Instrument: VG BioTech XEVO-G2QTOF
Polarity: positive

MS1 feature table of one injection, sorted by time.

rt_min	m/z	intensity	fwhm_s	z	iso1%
2.96	407.135	5.6e2	2	-	-
2.96	327.107	7.3e2	1	1	22
2.96	356.108	5.5e2	1	-	-
2.96	393.059	5.2e2	1	-	-
2.96	165.092	4.2e2	1	-	-
2.96	175.061	3.7e2	1	-	-
2.96	773.240	3.6e2	1	-	-
2.96	157.050	5.2e2	3	-	-
2.96	309.097	4.7e2	1	-	-
2.96	449.041	3.8e2	2	-	-
2.97	487.131	4.9e2	1	-	-
2.97	209.044	5.2e2	2	-	-
2.97	327.103	5.4e2	1	-	-
2.97	182.984	3.5e2	1	-	-
2.97	356.103	5.3e2	1	-	-
2.97	139.039	4.7e2	3	-	-
2.98	135.044	6.2e2	2	-	-
2.98	327.115	5.6e2	1	-	-
2.98	165.088	3.7e2	2	-	-
2.98	273.071	3.6e2	1	-	-
2.98	387.162	9.2e2	1	-	-
2.98	291.085	3.9e2	2	-	-
2.98	393.055	3.9e2	2	-	-
2.98	179.033	7.6e2	3	-	-
2.98	295.055	5.3e2	1	-	-
2.98	708.193	5.0e2	1	-	-
2.99	356.108	4.2e2	2	-	-
2.99	323.125	4.1e2	2	-	-
2.99	396.126	3.9e2	1	-	-
2.99	129.053	3.8e2	1	-	-
2.99	319.081	3.8e2	3	-	-
2.99	466.115	3.7e2	1	-	-
2.99	341.139	6.4e2	2	-	-
2.99	595.186	3.7e2	1	-	-
2.99	354.094	4.9e2	1	-	-
2.99	613.176	6.8e2	3	-	-
2.99	705.162	5.3e2	3	-	-
2.99	182.986	4.1e2	1	-	-
2.99	708.180	5.7e2	1	-	-
3.00	692.197	6.2e2	1	-	-
3.00	705.172	6.5e2	3	-	-
3.00	595.168	6.9e2	3	-	-
3.01	365.134	5.6e2	1	-	-
3.01	295.061	5.3e2	3	-	-
3.01	660.167	4.9e2	2	-	-
3.01	387.152	4.4e2	2	-	-
3.01	225.147	3.6e2	2	-	-
3.01	692.191	6.0e2	2	-	-
3.02	515.135	4.8e2	1	-	-
3.02	158.003	4.5e2	2	-	-
3.02	236.076	3.9e2	1	-	-
3.02	711.198	3.6e2	2	-	-
3.02	149.076	3.6e2	1	-	-
3.02	365.138	8.9e2	2	-	-
3.02	130.966	5.7e2	4	-	-
3.03	128.951	4.9e2	2	-	-
3.03	169.978	4.3e2	2	-	-
3.03	443.227	5.9e2	3	-	-
3.03	171.992	3.7e2	1	-	-
3.03	182.986	3.6e2	1	-	-
3.03	347.128	8.8e2	3	1	27
3.03	130.159	6.6e2	3	-	-
3.03	111.020	4.7e2	5	-	-
3.03	707.169	5.3e2	2	-	-
3.03	149.073	4.3e2	1	-	-
3.03	354.092	3.6e2	1	-	-
3.04	447.108	4.1e2	1	-	-
3.04	301.040	5.0e2	1	-	-
3.04	498.018	4.6e2	1	-	-
3.04	693.195	4.6e2	1	-	-
3.05	318.153	5.6e2	1	-	-
3.05	627.152	3.6e2	1	-	-
3.05	762.096	4.9e2	2	-	-
3.06	762.110	7.3e2	2	-	-
3.06	913.699	7.1e2	2	-	-
3.06	1118.218	5.2e2	1	-	-
3.06	1063.295	4.8e2	3	1	40
3.06	176.151	3.8e2	1	-	-
3.06	135.044	7.0e2	4	-	-
3.06	562.110	3.5e2	1	-	-
3.06	763.106	7.7e2	2	-	-
3.06	270.008	4.0e2	2	-	-
3.06	377.082	4.2e2	2	-	-
3.06	710.202	3.7e2	1	-	-
3.06	145.065	3.4e2	2	-	-
3.07	401.167	4.9e2	1	-	-
3.07	1118.203	6.7e2	1	-	-
3.07	708.183	7.4e2	2	-	-
3.07	516.131	3.7e2	1	-	-
3.07	515.114	8.8e2	2	-	-
3.07	737.161	8.6e2	4	-	-
3.07	395.059	7.2e2	2	-	-
3.07	499.125	6.8e2	2	1	34
3.07	601.094	6.6e2	1	-	-
3.07	1090.751	4.7e2	1	-	-
3.07	401.158	3.9e2	1	-	-
3.07	1415.369	3.6e2	2	1	61
3.07	191.143	9.7e2	3	-	-
3.07	544.139	6.2e2	1	-	-
3.07	176.154	4.7e2	1	-	-
3.07	913.207	9.3e2	2	-	-
3.07	353.198	7.8e2	2	-	-
3.07	731.180	5.2e2	1	-	-
3.07	545.242	4.9e2	2	1	41
3.08	323.056	5.9e2	2	-	-
3.08	728.163	7.2e2	1	-	-
3.08	133.099	3.9e2	1	-	-
3.08	735.151	4.5e2	3	-	-
3.08	709.216	3.5e2	1	-	-
3.08	561.113	8.0e2	3	-	-
3.08	173.132	7.5e2	2	-	-
3.08	1118.227	6.2e2	1	-	-
3.08	157.049	4.2e2	2	-	-
3.09	1061.288	3.7e2	2	-	-
3.09	543.637	9.3e2	6	2	38
3.09	387.202	3.6e2	1	-	-
3.09	728.172	8.5e2	6	2	57
3.09	523.735	3.7e2	1	-	-
3.09	1116.218	9.6e2	3	-	-
3.09	558.613	9.9e2	3	-	-
3.09	913.220	7.5e2	1	-	-
3.09	377.086	6.4e2	3	-	-
3.09	353.193	6.3e2	1	-	-
3.09	1115.189	5.2e2	2	-	-
3.10	544.139	5.0e2	1	-	-
3.10	551.124	6.4e2	4	2	66
3.10	270.005	5.9e2	2	-	-
3.10	579.255	5.8e2	1	-	-
3.10	764.127	3.9e2	1	-	-
3.10	506.212	3.9e2	1	-	-
3.10	179.034	1.0e3	6	-	-
3.10	1116.183	7.7e2	2	-	-
3.10	1063.308	4.0e2	1	-	-
3.10	764.108	3.7e2	1	-	-
3.10	1117.244	3.6e2	2	-	-
3.10	395.060	8.6e2	3	-	-
3.10	914.207	5.8e2	4	-	-
3.10	176.153	3.8e2	1	-	-
3.11	343.081	3.8e2	1	-	-
3.11	561.613	4.2e2	1	-	-
3.11	1114.193	3.7e2	3	-	-
3.11	551.623	3.5e2	1	-	-
3.11	601.088	7.4e2	3	-	-
3.11	270.006	4.6e2	4	-	-
3.11	913.717	4.2e2	1	-	-
3.11	371.117	4.0e2	3	-	-
3.12	371.110	6.6e2	3	1	20
3.12	693.199	5.2e2	1	-	-
3.12	558.621	4.8e2	0	-	-
3.12	747.148	4.3e2	1	-	-
3.12	474.263	3.5e2	3	-	-
3.12	135.042	3.4e2	1	-	-
3.12	153.090	4.7e2	3	-	-
3.12	343.076	3.9e2	3	1	25
3.12	506.205	6.0e2	4	-	-
3.12	129.055	3.5e2	6	-	-
3.12	171.102	8.6e2	3	-	-
3.12	710.202	6.5e2	1	-	-
3.12	737.166	3.6e2	2	-	-
3.13	387.201	6.3e2	3	-	-
3.13	693.209	4.2e2	2	1	47
3.13	544.141	3.8e2	2	-	-
3.13	498.009	4.2e2	3	-	-
3.13	558.604	3.9e2	2	-	-
3.13	427.153	3.5e2	2	-	-
3.15	597.179	5.3e2	3	-	-
3.15	454.020	5.1e2	2	-	-
3.15	365.063	3.7e2	2	-	-
3.15	402.184	7.8e2	2	-	-
3.15	710.190	5.1e2	2	-	-
3.16	221.118	5.0e2	3	-	-
3.16	579.255	9.2e2	1	-	-
3.16	517.142	5.2e2	1	-	-
3.16	288.016	3.8e2	0	-	-
3.16	612.167	8.9e2	3	-	-
3.16	449.104	6.2e2	2	-	-
3.16	594.262	5.5e2	1	-	-
3.16	472.250	4.2e2	2	-	-
3.16	707.189	8.8e2	1	-	-
3.16	182.984	3.9e2	3	-	-
3.17	319.114	5.0e2	2	1	31
3.17	165.041	5.0e2	1	-	-
3.17	707.172	7.1e2	2	-	-
3.17	597.171	3.5e2	1	-	-
3.17	710.216	5.9e2	1	1	30
3.17	594.243	5.0e2	1	-	-
3.17	757.226	3.9e2	1	-	-
3.17	693.213	4.6e2	1	-	-
3.17	133.064	6.2e2	2	-	-
3.18	357.110	3.6e2	1	-	-
3.18	343.081	4.7e2	3	-	-
3.18	535.144	9.6e2	2	-	-
3.18	303.101	4.3e2	1	-	-
3.18	607.147	4.0e2	2	-	-
3.18	707.186	6.5e2	1	1	43
3.19	515.118	4.1e2	3	-	-
3.19	319.117	5.4e2	1	-	-
3.19	227.164	3.6e2	1	-	-
3.19	693.199	6.7e2	3	1	30
3.20	110.020	5.0e2	1	-	-
